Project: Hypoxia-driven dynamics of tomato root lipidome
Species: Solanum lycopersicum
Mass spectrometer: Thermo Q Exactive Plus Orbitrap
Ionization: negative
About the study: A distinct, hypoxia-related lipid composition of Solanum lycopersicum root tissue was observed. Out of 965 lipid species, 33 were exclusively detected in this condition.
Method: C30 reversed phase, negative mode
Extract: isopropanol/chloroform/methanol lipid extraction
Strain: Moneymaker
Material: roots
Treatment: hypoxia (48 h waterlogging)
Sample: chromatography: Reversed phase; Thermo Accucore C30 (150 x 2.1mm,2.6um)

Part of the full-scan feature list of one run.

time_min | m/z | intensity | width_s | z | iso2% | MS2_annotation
0.99 | 341.1971 | 6.0e5 | 10 | - | - |
0.99 | 179.0338 | 5.9e5 | 8 | - | - |
0.99 | 225.1129 | 5.9e5 | 8 | - | - |
0.99 | 228.1602 | 5.6e5 | 10 | - | - |
0.99 | 186.1128 | 5.4e5 | 16 | - | - |
1.02 | 315.1275 | 1.9e7 | 11 | 1 | 4 |
1.02 | 121.0282 | 1.7e7 | 8 | 1 | - |
1.02 | 185.0812 | 4.7e6 | 8 | 1 | - |
1.02 | 179.0277 | 3.2e6 | 8 | - | - |
1.02 | 211.0971 | 3.0e6 | 8 | - | - |
1.02 | 171.1018 | 2.4e6 | 10 | 1 | - |
1.02 | 115.0751 | 2.1e6 | 11 | - | - |
1.02 | 145.0859 | 1.8e6 | 10 | - | - |
1.02 | 201.1127 | 1.2e6 | 10 | 1 | - | C10H17O4-
1.02 | 327.2179 | 1.1e6 | 13 | 1 | - |
1.02 | 235.1701 | 1.1e6 | 10 | - | - | C15H23O2-
1.02 | 131.0701 | 1.1e6 | 10 | - | - |
1.02 | 323.1866 | 9.8e5 | 10 | - | - |
1.02 | 228.9842 | 9.7e5 | 10 | - | - |
1.02 | 215.1284 | 9.6e5 | 10 | 1 | - |
1.02 | 236.0926 | 8.9e5 | 8 | - | - |
1.02 | 199.0969 | 8.8e5 | 10 | - | - |
1.02 | 297.1708 | 7.9e5 | 13 | 1 | - | C16H25O5-
1.02 | 144.0444 | 7.9e5 | 6 | - | - |
1.02 | 269.1396 | 7.6e5 | 19 | - | - |
1.02 | 320.2233 | 7.4e5 | 8 | - | - |
1.02 | 307.1553 | 6.9e5 | 10 | - | - |
1.02 | 255.1239 | 6.6e5 | 11 | - | - |
1.02 | 283.1553 | 6.0e5 | 16 | 1 | - | C15H23O5-
1.02 | 213.1128 | 5.9e5 | 11 | - | - |
1.02 | 117.0544 | 5.5e5 | 11 | - | - |
1.02 | 285.1345 | 5.3e5 | 10 | - | - |
1.02 | 479.2139 | 5.1e5 | 8 | - | - |
1.05 | 241.0869 | 4.2e6 | 10 | 1 | 5 |
1.05 | 325.2022 | 2.0e6 | 14 | 1 | - | C18H29O5-
1.05 | 219.1750 | 1.9e6 | 10 | - | - |
1.05 | 329.2335 | 1.9e6 | 10 | 1 | - |
1.05 | 138.0185 | 1.7e6 | 10 | - | - |
1.05 | 481.2294 | 1.7e6 | 8 | 1 | - | C21H37O12-
1.05 | 159.1017 | 1.3e6 | 10 | - | - |
1.05 | 429.1686 | 1.2e6 | 11 | 1 | 36 |
1.07 | 221.0815 | 3.8e6 | 11 | 1 | - |
1.07 | 317.1607 | 1.6e6 | 11 | 1 | - |
1.07 | 169.0861 | 1.5e6 | 11 | 1 | - |
1.07 | 483.2451 | 1.5e6 | 8 | 1 | - |
1.10 | 507.1847 | 4.7e6 | 8 | 1 | - |
1.10 | 175.0239 | 3.5e6 | 10 | 1 | - |
1.10 | 173.1174 | 2.3e6 | 11 | 1 | - |
1.10 | 199.0758 | 1.1e6 | 8 | - | - |
1.10 | 165.9781 | 9.7e5 | 14 | - | - |
1.10 | 287.1502 | 9.2e5 | 14 | 1 | - |
1.10 | 709.3267 | 8.3e5 | 6 | - | - |
1.10 | 227.1286 | 8.0e5 | 14 | 1 | - | C12H19O4-
1.13 | 439.1974 | 4.0e6 | 11 | 1 | 3 |
1.13 | 132.9222 | 3.6e6 | 13 | - | - |
1.13 | 553.1748 | 2.6e6 | 10 | 1 | 9 |
1.13 | 239.0712 | 1.7e6 | 8 | 1 | - |
1.13 | 253.1445 | 1.3e6 | 14 | 1 | - | C14H21O4-
1.13 | 241.1444 | 8.9e5 | 16 | - | - |
1.15 | 223.1336 | 1.3e7 | 10 | 1 | - |
1.15 | 193.0863 | 2.8e6 | 8 | 1 | - |
1.15 | 345.1557 | 5.3e5 | 10 | - | - |
1.18 | 293.1760 | 7.9e7 | 8 | 1 | 2 | C17H25O4-
1.18 | 267.1602 | 1.2e7 | 18 | 1 | 1 | C15H23O4-
1.18 | 407.1687 | 5.6e6 | 6 | 1 | - |
1.18 | 587.3590 | 4.7e6 | 6 | 1 | 9 | C34H51O8-
1.18 | 236.1052 | 3.5e6 | 8 | 1 | - |
1.18 | 339.1813 | 3.0e6 | 8 | 1 | - |
1.18 | 209.1177 | 2.7e6 | 8 | 1 | - | C12H17O3-
1.18 | 309.1709 | 2.6e6 | 8 | 1 | - |
1.18 | 221.1542 | 2.6e6 | 8 | 1 | - |
1.18 | 681.2977 | 2.3e6 | 10 | 1 | 5 | C30H49O17-
1.18 | 187.1332 | 2.1e6 | 13 | 1 | - |
1.18 | 141.0909 | 2.0e6 | 11 | 1 | - |
1.18 | 220.1462 | 1.5e6 | 8 | 1 | - |
1.18 | 453.1587 | 1.5e6 | 6 | 1 | - |
1.18 | 331.1764 | 1.4e6 | 11 | 1 | - |
1.18 | 561.3434 | 1.4e6 | 6 | - | - |
1.18 | 251.1652 | 1.3e6 | 10 | 1 | - |
1.18 | 393.1014 | 1.2e6 | 6 | 1 | 9 |
1.18 | 387.2865 | 9.7e5 | 5 | - | - |
1.18 | 438.0987 | 7.0e5 | 11 | 1 | - |
1.18 | 329.1525 | 6.7e5 | 6 | - | - |
1.21 | 239.1286 | 6.6e6 | 11 | 1 | - | C13H19O4-
1.21 | 311.2229 | 3.9e6 | 13 | 1 | - | C18H31O4-
1.21 | 559.3308 | 3.9e6 | 5 | 1 | - |
1.21 | 329.1607 | 3.5e6 | 10 | 1 | - |
1.21 | 309.2073 | 2.3e6 | 30 | 1 | - | C18H29O4-
1.21 | 223.1699 | 1.1e6 | 10 | 1 | - |
1.21 | 659.3467 | 8.3e5 | 5 | - | - |
1.21 | 901.4475 | 6.4e5 | 6 | 1 | - |
1.23 | 265.1479 | 1.7e8 | 6 | 1 | 4 |
1.23 | 116.9057 | 1.4e7 | 8 | 1 | 102 |
1.23 | 120.8998 | 4.8e6 | 8 | - | - |
1.23 | 297.1530 | 1.2e6 | 8 | 1 | - |
1.23 | 313.1658 | 1.0e6 | 11 | 1 | - |
1.23 | 277.1843 | 8.0e5 | 8 | - | - |
1.23 | 149.9358 | 6.6e5 | 16 | - | - |
1.23 | 136.8904 | 6.1e5 | 59 | - | - |
1.23 | 195.1383 | 5.9e5 | 10 | - | - |
1.26 | 179.1069 | 3.1e7 | 18 | 1 | - |
1.26 | 225.1129 | 1.6e6 | 18 | 1 | - |
1.31 | 174.9552 | 1.0e6 | 169 | - | - |
1.31 | 301.1657 | 8.1e5 | 19 | - | - | C15H25O6-
1.31 | 255.1602 | 6.7e5 | 19 | 1 | - |
1.39 | 440.1926 | 6.4e6 | 24 | 1 | 3 | C21H30NO9-
1.39 | 508.1798 | 4.0e6 | 22 | 1 | 5 |
1.39 | 394.1870 | 4.0e6 | 24 | 1 | 4 | C20H28NO7-
1.39 | 554.1698 | 1.3e6 | 26 | 1 | - |
1.39 | 660.3426 | 1.3e6 | 16 | 1 | 5 |
1.39 | 145.9224 | 1.0e6 | 11 | - | - |
1.39 | 509.1638 | 7.5e5 | 26 | 1 | - |
1.39 | 334.1660 | 7.0e5 | 24 | 1 | - |
1.39 | 555.1536 | 5.9e5 | 26 | 1 | - |
1.47 | 441.1767 | 1.2e6 | 27 | 1 | - |
1.47 | 395.1711 | 5.3e5 | 26 | 1 | - |
1.50 | 359.2077 | 1.7e6 | 22 | 1 | 3 |
1.50 | 237.1494 | 9.4e5 | 19 | 1 | - |
1.50 | 257.0487 | 6.1e5 | 16 | 1 | - |
1.55 | 117.9177 | 6.4e5 | 32 | - | - |
1.61 | 133.9223 | 7.1e5 | 30 | - | - |
1.69 | 421.2267 | 8.9e5 | 13 | 1 | 4 |
1.69 | 353.2005 | 5.1e5 | 16 | 1 | - |
1.71 | 216.8533 | 6.4e5 | 99 | - | - |
1.74 | 192.9281 | 2.1e6 | 604 | 1 | 41 |
1.77 | 158.9744 | 2.2e7 | 38 | - | - |
1.77 | 193.9260 | 3.6e6 | 547 | 1 | 2 |
1.77 | 159.9746 | 2.6e6 | 37 | 1 | - |
1.79 | 100.9322 | 6.6e6 | 42 | - | - |
1.79 | 160.9728 | 6.3e5 | 37 | - | - |
1.82 | 144.9222 | 1.8e7 | 159 | 1 | 2 |
1.82 | 233.1544 | 2.8e6 | 21 | 1 | 2 |
1.82 | 156.9800 | 1.0e6 | 61 | 1 | 15 |
1.82 | 142.9278 | 9.1e5 | 312 | - | - |
1.82 | 101.9323 | 8.5e5 | 27 | - | - |
1.82 | 309.1743 | 7.0e5 | 16 | 1 | - |
1.85 | 115.9193 | 2.8e7 | 464 | 1 | 3 |
1.85 | 116.9196 | 3.2e6 | 466 | - | - |
1.85 | 311.1688 | 1.7e6 | 32 | 1 | 2 |
1.85 | 113.9249 | 1.4e6 | 32 | - | - |
1.85 | 149.9358 | 1.1e6 | 290 | 1 | - |
1.85 | 133.9223 | 9.7e5 | 16 | - | - |
1.85 | 159.9778 | 7.3e5 | 37 | - | - |
1.85 | 221.1543 | 6.5e5 | 18 | 1 | - |
1.90 | 293.1793 | 2.3e7 | 13 | 1 | 4 |
1.95 | 112.9842 | 1.6e7 | 54 | - | - |
1.95 | 145.9225 | 2.1e6 | 311 | 1 | - |
1.95 | 134.8934 | 1.7e6 | 26 | - | - |
1.95 | 101.9323 | 7.5e5 | 65 | - | - |
1.95 | 114.9327 | 6.3e5 | 48 | - | - |
2.11 | 133.9223 | 7.8e5 | 6 | - | - |
2.22 | 189.9203 | 1.2e6 | 170 | - | - |
2.22 | 133.9223 | 8.0e5 | 18 | - | - |
2.22 | 145.9301 | 7.6e5 | 246 | - | - |
2.24 | 100.9322 | 5.0e6 | 8 | - | - |
2.24 | 564.3307 | 1.5e6 | 27 | 1 | - | LPC 18:2, C26H50NO7P [M+HCOO]-
2.27 | 325.1844 | 1.2e6 | 35 | 1 | - |
2.35 | 476.2782 | 1.8e6 | 26 | 1 | 4 | LPE 18:2, C23H44NO7P [M-H]-
2.43 | 134.8934 | 1.5e6 | 38 | - | - |
2.43 | 118.9253 | 7.2e5 | 58 | - | - |
2.56 | 100.9322 | 4.7e6 | 11 | - | - |
2.56 | 113.9249 | 1.0e6 | 37 | - | - |
2.56 | 293.1760 | 6.6e5 | 94 | - | - | C17H25O4-
2.70 | 112.9842 | 1.3e7 | 29 | - | - |
2.70 | 133.9223 | 8.0e5 | 16 | - | - |
2.83 | 339.1999 | 7.4e5 | 37 | 1 | 6 |
2.91 | 133.9223 | 7.6e5 | 13 | - | - |
3.07 | 540.3307 | 2.8e6 | 27 | 1 | 6 | LPC 16:0, C24H50NO7P [M+HCOO]-
3.10 | 173.9253 | 6.1e5 | 121 | 1 | - |
3.12 | 100.9322 | 4.7e6 | 19 | - | - |
3.15 | 133.9223 | 7.5e5 | 8 | - | - |
3.20 | 452.2784 | 3.4e6 | 26 | 1 | 4 | LPE 16:0, C21H44NO7P [M-H]-
3.28 | 113.9249 | 1.1e6 | 30 | - | - |
3.31 | 573.3902 | 3.0e6 | 27 | 1 | 6 |
3.36 | 112.9842 | 1.4e7 | 19 | - | - |
3.50 | 485.3378 | 6.0e6 | 24 | 1 | 4 |
3.52 | 100.9321 | 5.3e6 | 6 | - | - |
3.52 | 117.9177 | 6.9e5 | 10 | - | - |
3.55 | 117.9350 | 8.7e5 | 181 | - | - |
3.57 | 321.2105 | 2.5e6 | 14 | 1 | 5 |
3.63 | 219.1749 | 2.7e7 | 18 | 1 | 1 |
3.63 | 265.1810 | 9.6e5 | 18 | 1 | - | C16H25O3-
3.65 | 554.3463 | 9.1e5 | 27 | 1 | 7 |
3.68 | 100.9322 | 4.6e6 | 13 | - | - |
3.71 | 199.8504 | 8.6e5 | 132 | - | - |
3.71 | 118.9228 | 8.2e5 | 64 | - | - |
3.73 | 212.9103 | 1.7e6 | 130 | - | - |
3.73 | 133.9223 | 7.6e5 | 17 | - | - |
3.73 | 303.8985 | 7.4e5 | 164 | - | - |
3.79 | 134.8934 | 1.4e6 | 22 | - | - |
3.87 | 100.9322 | 4.4e6 | 11 | - | - |
3.87 | 466.2938 | 1.0e6 | 27 | 1 | 4 |
4.04 | 100.9321 | 4.3e6 | 6 | - | - |
4.04 | 134.8935 | 1.1e6 | 9 | - | - |
4.04 | 117.9177 | 6.5e5 | 51 | - | - |
4.07 | 133.9223 | 8.0e5 | 25 | - | - |
4.12 | 112.9842 | 1.8e7 | 52 | - | - |
4.28 | 100.9322 | 4.6e6 | 19 | - | - |
4.34 | 158.9744 | 2.4e7 | 25 | 1 | 3 |
4.34 | 159.9746 | 2.8e6 | 25 | 1 | 1 |
4.34 | 422.1404 | 2.4e6 | 22 | 1 | 6 |
4.34 | 377.1426 | 2.3e6 | 21 | 1 | - |
4.34 | 156.9800 | 1.3e6 | 25 | 1 | 5 |
4.34 | 277.2173 | 7.6e5 | 21 | 1 | - |
4.36 | 271.2280 | 2.0e6 | 22 | 1 | - |
4.52 | 100.9322 | 4.7e6 | 17 | - | - |
4.52 | 133.9223 | 6.8e5 | 27 | - | - |
4.67 | 117.9177 | 5.6e5 | 24 | - | - |
4.84 | 117.9177 | 5.4e5 | 21 | - | - |
4.86 | 144.9223 | 1.5e7 | 33 | - | - |
4.86 | 100.9322 | 4.6e6 | 21 | - | - |
5.06 | 100.9322 | 4.5e6 | 9 | - | - |
5.06 | 133.9223 | 7.1e5 | 18 | - | - |
5.29 | 100.9322 | 5.2e6 | 11 | - | - |
5.31 | 112.9842 | 2.1e7 | 97 | - | - |
5.34 | 114.9327 | 6.0e5 | 33 | - | - |
5.37 | 425.1585 | 7.8e5 | 21 | - | - |
5.37 | 117.9177 | 7.6e5 | 19 | - | - |
5.37 | 339.2330 | 6.3e5 | 22 | - | - |
5.39 | 134.8934 | 2.0e6 | 16 | - | - |
5.42 | 133.9223 | 8.4e5 | 19 | - | - |
5.45 | 187.0968 | 2.3e6 | 6 | 1 | - |
5.45 | 173.0810 | 1.1e6 | 6 | - | - |
5.45 | 159.0653 | 6.0e5 | 6 | - | - |
5.47 | 258.9007 | 2.8e6 | 291 | - | - |
5.47 | 200.8582 | 1.5e6 | 287 | - | - |
5.47 | 114.9327 | 6.7e5 | 17 | - | - |
5.47 | 259.9007 | 6.5e5 | 214 | - | - |
5.53 | 134.8934 | 2.5e6 | 10 | - | - |
5.53 | 136.8904 | 7.0e5 | 21 | - | - |
5.55 | 158.9744 | 4.7e7 | 22 | 1 | 3 |
5.55 | 116.9271 | 1.4e7 | 306 | - | - |
5.55 | 132.9222 | 8.4e6 | 480 | 1 | 3 |
5.55 | 379.1583 | 7.7e6 | 19 | 1 | 3 |
5.55 | 100.9322 | 6.8e6 | 8 | - | - |
5.55 | 159.9746 | 5.3e6 | 22 | 1 | 1 |
5.55 | 156.9800 | 2.3e6 | 22 | 1 | 11 |
5.55 | 279.2330 | 1.8e6 | 17 | 1 | 2 |
5.55 | 117.9273 | 1.5e6 | 520 | - | - |
5.55 | 113.9249 | 1.4e6 | 264 | - | - |
5.55 | 133.9223 | 1.1e6 | 16 | - | - |
5.55 | 101.9323 | 9.3e5 | 201 | 1 | - |
5.55 | 117.9177 | 7.9e5 | 10 | - | - |
5.58 | 424.1561 | 2.6e6 | 21 | - | - |
5.58 | 325.2385 | 7.8e5 | 19 | 1 | - | C19H33O4-
5.74 | 117.9177 | 6.0e5 | 55 | - | - |
5.76 | 144.9223 | 1.5e7 | 51 | - | - |
5.76 | 133.9223 | 7.7e5 | 8 | - | - |
5.84 | 114.9327 | 5.2e5 | 23 | - | - |
5.86 | 118.9228 | 8.7e5 | 54 | - | - |
5.94 | 144.9223 | 1.4e7 | 37 | - | - |
5.97 | 303.8985 | 6.6e5 | 60 | - | - |
6.10 | 133.9223 | 7.3e5 | 9 | - | - |
6.15 | 100.9322 | 4.4e6 | 24 | - | - |
6.29 | 133.9223 | 8.2e5 | 21 | - | - |
6.65 | 400.1558 | 2.3e6 | 19 | - | - |
6.65 | 339.2329 | 7.3e5 | 21 | 1 | - |
6.65 | 133.9223 | 7.1e5 | 14 | - | - |
6.65 | 114.9327 | 5.9e5 | 93 | - | - |
6.76 | 100.9322 | 5.4e6 | 23 | - | - |
6.79 | 156.9800 | 2.0e6 | 21 | - | - |
6.81 | 158.9744 | 3.9e7 | 21 | 1 | 3 |
6.81 | 355.1583 | 6.3e6 | 16 | 1 | 2 |
6.81 | 159.9746 | 4.6e6 | 19 | 1 | 1 |
6.81 | 117.9177 | 6.3e5 | 30 | - | - |
6.81 | 255.2329 | 6.0e5 | 18 | 1 | - |
6.81 | 401.1582 | 5.6e5 | 19 | - | - |
6.84 | 149.9358 | 8.6e5 | 129 | - | - |
7.08 | 381.1740 | 8.9e5 | 16 | 1 | - |
7.08 | 134.8935 | 8.4e5 | 10 | - | - |
7.10 | 112.9842 | 2.1e7 | 40 | - | - |
7.10 | 426.1718 | 1.1e6 | 18 | 1 | 5 |
7.26 | 499.3642 | 1.1e6 | 24 | - | - | C28H51O7-
7.31 | 303.8985 | 6.0e5 | 36 | 1 | 7 |
7.31 | 117.9177 | 6.0e5 | 32 | - | - |
7.34 | 212.9103 | 1.8e6 | 195 | - | - |
7.34 | 508.3408 | 6.7e5 | 11 | 1 | 5 |
7.34 | 101.9323 | 5.9e5 | 60 | - | - |
7.47 | 112.9842 | 2.2e7 | 33 | - | - |
7.47 | 100.9322 | 4.7e6 | 10 | - | - |
7.50 | 133.9224 | 8.1e5 | 16 | - | - |
7.61 | 100.9322 | 4.8e6 | 6 | - | - |
7.61 | 369.1739 | 1.2e6 | 16 | 1 | - |
7.61 | 414.1717 | 9.7e5 | 16 | 1 | - |
7.82 | 117.9177 | 6.2e5 | 43 | - | - |
7.84 | 561.3797 | 6.4e5 | 10 | 1 | 8 |
8.03 | 100.9322 | 4.6e6 | 6 | - | - |
8.17 | 114.9327 | 5.3e5 | 46 | - | - |
8.19 | 112.9842 | 2.0e7 | 35 | - | - |
8.27 | 655.4431 | 5.9e5 | 18 | 1 | 9 |
8.35 | 792.4824 | 1.0e6 | 16 | 1 | 12 | PC 34:7, C42H70NO8P [M+HCOO]-
8.49 | 100.9322 | 4.5e6 | 24 | - | - |
8.49 | 149.9358 | 7.9e5 | 670 | - | - |
8.67 | 669.4587 | 1.3e6 | 16 | 1 | 9 |
8.67 | 704.4299 | 6.2e5 | 16 | 1 | 10 | PE 34:7, C39H64NO8P [M-H]-
8.81 | 100.9322 | 4.3e6 | 6 | - | - |
8.89 | 144.9223 | 1.5e7 | 168 | - | - |
8.89 | 134.8934 | 1.3e6 | 22 | - | - |
8.89 | 117.9177 | 5.7e5 | 21 | - | - |
8.94 | 101.9323 | 7.7e5 | 74 | - | - |
8.94 | 114.9327 | 6.3e5 | 82 | - | - |
8.97 | 116.9272 | 1.3e7 | 215 | - | - |
8.97 | 134.8936 | 1.5e6 | 8 | - | - |
8.97 | 117.9350 | 1.5e6 | 328 | - | - |
8.97 | 383.1896 | 1.3e6 | 11 | 1 | - |
8.97 | 428.1871 | 1.0e6 | 13 | 1 | - |
8.97 | 222.8778 | 5.7e5 | 35 | - | - |
9.15 | 624.4249 | 6.0e5 | 14 | 1 | 7 |
9.26 | 100.9322 | 3.5e6 | 16 | - | - |
9.31 | 853.4879 | 5.4e5 | 8 | 1 | 14 |
9.37 | 794.4984 | 2.4e6 | 13 | 1 | 13 | PC 34:6, C42H72NO8P [M+HCOO]-
9.42 | 536.3724 | 3.4e6 | 13 | 1 | 6 |
9.42 | 736.4930 | 1.3e6 | 16 | 1 | 12 | C41H72NO8P [M-H]-
9.45 | 789.4801 | 2.0e6 | 13 | 1 | 15 |
9.50 | 409.3114 | 5.7e6 | 10 | 1 | 5 |
9.69 | 706.4459 | 1.7e6 | 13 | 1 | 11 | PE 34:6, C39H66NO8P [M-H]-
9.71 | 100.9322 | 3.8e6 | 18 | - | - |
9.90 | 796.5141 | 6.0e5 | 14 | 1 | 14 | PC 34:5, C42H74NO8P [M+HCOO]-
9.93 | 100.9322 | 4.0e6 | 11 | - | - |
9.93 | 113.9249 | 8.5e5 | 24 | - | - |
9.96 | 791.4958 | 1.1e6 | 11 | 1 | 13 |
9.98 | 117.9178 | 5.5e5 | 11 | - | - |
10.01 | 113.9876 | 5.5e5 | 124 | - | - |
10.04 | 114.9328 | 5.1e5 | 10 | - | - |
10.24 | 822.5296 | 6.9e6 | 14 | 1 | 15 | PC 36:6, C44H76NO8P [M+HCOO]-
10.30 | 981.5797 | 3.5e6 | 14 | 1 | 20 |
10.30 | 855.5034 | 1.7e6 | 14 | 1 | 15 | PI 36:5, C45H77O13P [M-H]-
10.41 | 738.5086 | 2.7e6 | 15 | 1 | 12 | C41H74NO8P [M-H]-
10.41 | 550.3882 | 9.6e5 | 14 | 1 | 6 | LPE 23:0, C28H58NO7P [M-H]-
10.41 | 134.8935 | 6.8e5 | 18 | - | - |
10.52 | 770.4984 | 5.2e5 | 13 | 1 | - |
10.57 | 100.9322 | 3.6e6 | 18 | - | - |
10.60 | 734.4773 | 5.2e6 | 11 | 1 | 12 | C41H70NO8P [M-H]-
10.62 | 355.3221 | 2.2e6 | 13 | 1 | 3 |
10.70 | 116.9196 | 1.9e6 | 38 | - | - |
10.70 | 133.9224 | 6.1e5 | 52 | - | - |
10.73 | 100.9322 | 3.8e6 | 32 | - | - |
10.73 | 212.9104 | 1.5e6 | 52 | - | - |
10.73 | 258.9009 | 1.2e6 | 52 | - | - |
10.73 | 200.8583 | 6.4e5 | 40 | - | - |
10.76 | 767.4874 | 5.1e5 | 14 | 1 | 18 | PG 36:5, C42H73O10P [M-H]-
10.79 | 764.4878 | 8.5e5 | 13 | 1 | 12 |
10.89 | 118.9229 | 5.9e5 | 43 | - | - |
10.92 | 682.4458 | 5.2e5 | 13 | 1 | - | PE 32:4, C37H66NO8P [M-H]-
10.95 | 798.5296 | 1.0e6 | 14 | 1 | 13 |
11.03 | 116.9196 | 1.9e6 | 19 | - | - |
11.11 | 112.9842 | 2.4e7 | 172 | 1 | - |
11.11 | 142.9279 | 5.1e5 | 11 | - | - |
11.11 | 117.9178 | 5.1e5 | 10 | - | - |
11.16 | 815.4989 | 5.9e5 | 16 | 1 | 16 |
11.16 | 652.4564 | 5.7e5 | 13 | 1 | 10 | LPC 24:0, C32H66NO7P [M+HCOO]-
11.33 | 786.5297 | 9.4e5 | 15 | 1 | 13 |
11.37 | 824.5453 | 1.8e7 | 14 | 1 | 14 | PC 36:5, C44H78NO8P [M+HCOO]-
11.40 | 831.5034 | 6.5e6 | 8 | 1 | 14 | PI 34:3, C43H77O13P [M-H]-
11.42 | 857.5189 | 1.5e6 | 10 | 1 | 15 |
11.42 | 877.2161 | 5.7e5 | 6 | 1 | 75 |
11.45 | 819.5279 | 4.1e6 | 12 | 1 | 14 |
11.47 | 983.5953 | 9.1e5 | 8 | 1 | 18 |
11.51 | 693.4505 | 2.1e6 | 17 | 1 | 10 |
11.54 | 564.4037 | 2.3e6 | 9 | 1 | 6 |
11.54 | 117.9350 | 7.4e5 | 8 | - | - |
11.57 | 808.5141 | 1.4e6 | 9 | 1 | 14 |
11.60 | 212.9104 | 7.5e5 | 19 | - | - |
11.60 | 756.4828 | 5.3e5 | 11 | 1 | 16 |
11.62 | 112.9842 | 2.3e7 | 17 | - | - |
11.62 | 116.9196 | 1.4e6 | 14 | - | - |
11.62 | 786.5298 | 8.6e5 | 13 | 1 | 11 |
11.78 | 698.4774 | 6.0e5 | 15 | 1 | 12 | PE 33:3, C38H70NO8P [M-H]-
11.83 | 736.4929 | 1.7e7 | 15 | 1 | 11 | PE 36:5, C41H72NO8P [M-H]-
11.90 | 743.4876 | 3.1e6 | 12 | 1 | 12 | PG 34:3, C40H73O10P [M-H]-
11.90 | 116.9196 | 1.5e6 | 12 | - | - |
11.90 | 774.5297 | 5.5e5 | 11 | - | - | PC 32:2, C40H76NO8P [M+HCOO]-
11.93 | 766.5033 | 1.3e6 | 10 | 1 | 10 |
11.93 | 339.2331 | 1.0e6 | 64 | 1 | - |
12.00 | 158.9745 | 2.0e7 | 38 | 1 | 3 |
12.00 | 156.9801 | 1.1e6 | 36 | 1 | 13 |
12.03 | 159.9747 | 2.2e6 | 38 | - | - |
12.03 | 838.5611 | 5.2e5 | 12 | 1 | 14 | PC 37:5, C45H80NO8P [M+HCOO]-
12.08 | 758.5428 | 2.0e7 | 16 | 1 | 13 | C41H76NO11-
12.08 | 872.5202 | 3.6e6 | 16 | 1 | 20 |
12.08 | 845.5190 | 2.2e6 | 14 | 1 | 14 | PI 35:3, C44H79O13P [M-H]-
12.08 | 826.5304 | 1.2e6 | 16 | 1 | - |
12.08 | 712.5350 | 1.2e6 | 16 | 1 | 10 |
12.24 | 116.9272 | 9.0e6 | 38 | - | - |
12.24 | 132.9223 | 5.2e6 | 39 | - | - |
12.24 | 117.9350 | 1.1e6 | 38 | - | - |
12.27 | 115.9194 | 1.6e7 | 38 | 1 | 6 |
12.27 | 189.9204 | 5.2e5 | 38 | - | - |
12.29 | 112.9842 | 2.5e7 | 24 | - | - |
12.29 | 144.9224 | 9.9e6 | 36 | 1 | 1 |
12.29 | 100.9322 | 3.9e6 | 34 | - | - |
12.29 | 116.9196 | 1.8e6 | 30 | 1 | 27 |
12.29 | 212.9104 | 1.2e6 | 18 | - | - |
12.29 | 145.9225 | 1.2e6 | 36 | 1 | - |
12.29 | 258.9009 | 1.0e6 | 15 | - | - |
12.29 | 113.9249 | 7.7e5 | 38 | - | - |
12.29 | 133.9224 | 6.0e5 | 38 | - | - |
12.29 | 142.9279 | 5.3e5 | 28 | - | - |
12.38 | 686.4772 | 9.2e5 | 18 | 1 | 9 |
12.38 | 575.4354 | 6.2e5 | 13 | 1 | 8 |
